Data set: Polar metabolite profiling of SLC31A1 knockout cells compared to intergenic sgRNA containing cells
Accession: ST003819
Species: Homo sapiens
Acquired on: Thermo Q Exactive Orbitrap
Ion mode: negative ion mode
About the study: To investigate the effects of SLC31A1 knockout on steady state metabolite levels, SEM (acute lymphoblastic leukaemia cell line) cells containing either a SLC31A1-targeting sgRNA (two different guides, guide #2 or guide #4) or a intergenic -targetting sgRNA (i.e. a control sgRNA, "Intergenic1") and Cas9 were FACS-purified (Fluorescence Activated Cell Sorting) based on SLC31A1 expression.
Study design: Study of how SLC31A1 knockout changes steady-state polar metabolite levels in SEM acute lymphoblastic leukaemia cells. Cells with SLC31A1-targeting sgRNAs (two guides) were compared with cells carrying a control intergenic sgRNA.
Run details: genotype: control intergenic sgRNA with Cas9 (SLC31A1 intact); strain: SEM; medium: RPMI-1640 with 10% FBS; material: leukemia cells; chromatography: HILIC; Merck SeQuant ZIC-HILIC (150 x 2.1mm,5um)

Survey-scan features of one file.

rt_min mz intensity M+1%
8.81 436.078 5.0e5 -
8.81 198.986 3.5e5 -
8.81 259.984 3.2e5 -
8.81 391.069 3.1e5 -
8.81 122.025 2.7e5 -
8.81 224.020 2.3e5 -
8.81 248.078 2.2e5 -
8.81 418.995 1.7e5 -
8.83 437.074 2.0e6 16
8.83 88.004 7.4e5 -
8.83 465.069 4.4e5 -
8.83 172.958 3.4e5 -
8.83 391.001 3.1e5 -
8.83 393.001 2.6e5 -
8.83 197.913 1.9e5 -
8.83 392.133 1.7e5 -
8.85 297.883 9.2e5 -
8.85 118.051 8.5e5 -
8.85 188.056 7.6e5 -
8.85 131.035 5.9e5 -
8.85 375.074 5.1e5 -
8.85 420.068 3.4e5 -
8.85 200.986 3.3e5 -
8.85 323.043 3.1e5 -
8.85 216.051 3.0e5 -
8.85 426.954 2.6e5 -
8.85 374.076 2.1e5 -
8.87 163.073 1.4e6 -
8.87 232.054 1.1e6 -
8.87 295.885 1.1e6 -
8.87 351.074 1.1e6 -
8.87 154.062 5.2e5 -
8.87 418.067 4.5e5 -
8.87 197.022 3.9e5 -
8.87 308.099 3.6e5 -
8.87 221.067 3.2e5 -
8.87 125.007 3.1e5 -
8.87 405.085 2.7e5 -
8.87 299.880 2.2e5 -
8.87 115.040 2.2e5 -
8.89 381.084 1.5e6 16
8.89 71.014 6.0e5 -
8.89 123.061 5.6e5 -
8.89 394.080 3.6e5 -
8.89 327.029 3.6e5 -
8.89 242.080 3.4e5 -
8.89 172.025 3.4e5 -
8.89 439.148 2.6e5 -
8.89 401.094 2.1e5 -
8.89 395.064 2.0e5 -
8.89 161.046 1.8e5 -
8.91 234.062 2.1e6 -
8.91 231.062 1.9e6 -
8.91 171.006 1.6e6 -
8.91 161.009 1.4e6 -
8.91 152.035 1.2e6 -
8.91 280.028 1.1e6 -
8.91 256.096 7.1e5 -
8.91 183.030 6.0e5 -
8.91 197.996 4.3e5 -
8.91 197.977 4.1e5 -
8.91 377.073 3.2e5 -
8.91 298.039 2.4e5 -
8.91 123.056 2.1e5 -
8.91 342.064 1.9e5 -
8.93 87.009 1.5e6 -
8.93 411.095 1.3e6 -
8.93 329.073 9.1e5 -
8.93 252.033 6.8e5 -
8.93 318.096 6.6e5 -
8.93 195.030 3.0e5 -
8.93 301.078 2.8e5 -
8.93 145.051 2.7e5 -
8.93 483.116 2.2e5 -
8.93 108.045 2.0e5 -
8.95 130.051 2.2e6 7
8.95 223.046 1.8e6 -
8.95 422.143 5.5e5 -
8.95 353.054 4.9e5 -
8.95 123.009 2.2e5 -
8.97 338.905 5.6e5 -
8.97 135.971 2.5e5 -
8.97 136.040 2.4e5 -
8.97 198.061 1.9e5 -
8.99 164.986 1.5e6 -
8.99 369.085 1.1e6 -
8.99 187.022 7.9e5 -
8.99 397.079 6.3e5 -
8.99 246.062 5.3e5 -
8.99 664.119 4.7e5 -
8.99 391.088 4.5e5 -
8.99 101.004 4.1e5 -
8.99 198.041 3.9e5 -
8.99 321.093 3.5e5 -
8.99 431.104 3.1e5 -
8.99 185.987 2.8e5 -
8.99 163.113 2.4e5 -
8.99 115.076 2.1e5 -
9.01 343.034 2.1e6 -
9.01 85.029 1.4e6 -
